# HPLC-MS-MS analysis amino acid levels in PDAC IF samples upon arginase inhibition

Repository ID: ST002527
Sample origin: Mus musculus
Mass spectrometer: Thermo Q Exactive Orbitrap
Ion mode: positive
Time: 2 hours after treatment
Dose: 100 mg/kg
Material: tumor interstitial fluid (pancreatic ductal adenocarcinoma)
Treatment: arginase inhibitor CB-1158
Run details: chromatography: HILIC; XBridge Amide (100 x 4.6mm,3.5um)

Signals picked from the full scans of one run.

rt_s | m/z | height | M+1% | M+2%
552 | 432.8497 | 3.7e5 | - | -
552 | 392.9055 | 3.1e5 | - | -
552 | 237.9785 | 2.9e5 | - | -
552 | 336.8709 | 2.8e5 | - | -
552 | 470.8052 | 2.7e5 | - | -
552 | 335.0729 | 2.6e5 | - | -
552 | 222.8993 | 2.5e5 | - | -
552 | 274.8519 | 2.4e5 | - | -
552 | 410.9846 | 2.0e5 | - | -
552 | 245.1142 | 1.9e5 | - | -
552 | 460.8811 | 1.6e5 | - | -
552 | 338.9757 | 1.4e5 | - | -
552 | 364.9015 | 1.3e5 | - | -
552 | 490.8827 | 1.1e5 | - | -
552 | 353.0139 | 1.0e5 | - | -
552 | 140.9172 | 1.0e5 | - | -
552 | 374.8075 | 9.9e4 | - | -
552 | 263.9431 | 9.8e4 | - | -
552 | 248.8959 | 9.5e4 | - | -
552 | 153.9491 | 9.5e4 | - | -
552 | 312.8166 | 8.5e4 | - | -
552 | 384.8645 | 7.8e4 | - | -
552 | 294.8447 | 7.8e4 | - | -
552 | 296.9269 | 7.6e4 | - | -
552 | 152.9348 | 5.5e4 | - | -
552 | 286.9564 | 5.0e4 | - | -
553 | 165.9665 | 7.7e5 | - | -
553 | 362.9041 | 6.3e5 | - | -
553 | 310.8466 | 5.9e5 | - | -
553 | 138.9192 | 5.8e5 | - | -
553 | 434.8665 | 5.7e5 | - | -
553 | 374.8262 | 5.4e5 | - | -
553 | 196.9610 | 4.5e5 | - | -
553 | 210.8724 | 3.9e5 | - | -
553 | 416.8550 | 3.6e5 | - | -
553 | 406.8258 | 3.2e5 | - | -
553 | 124.9226 | 2.4e5 | - | -
553 | 193.9978 | 2.3e5 | - | -
553 | 180.8711 | 2.0e5 | - | -
553 | 266.9254 | 2.0e5 | - | -
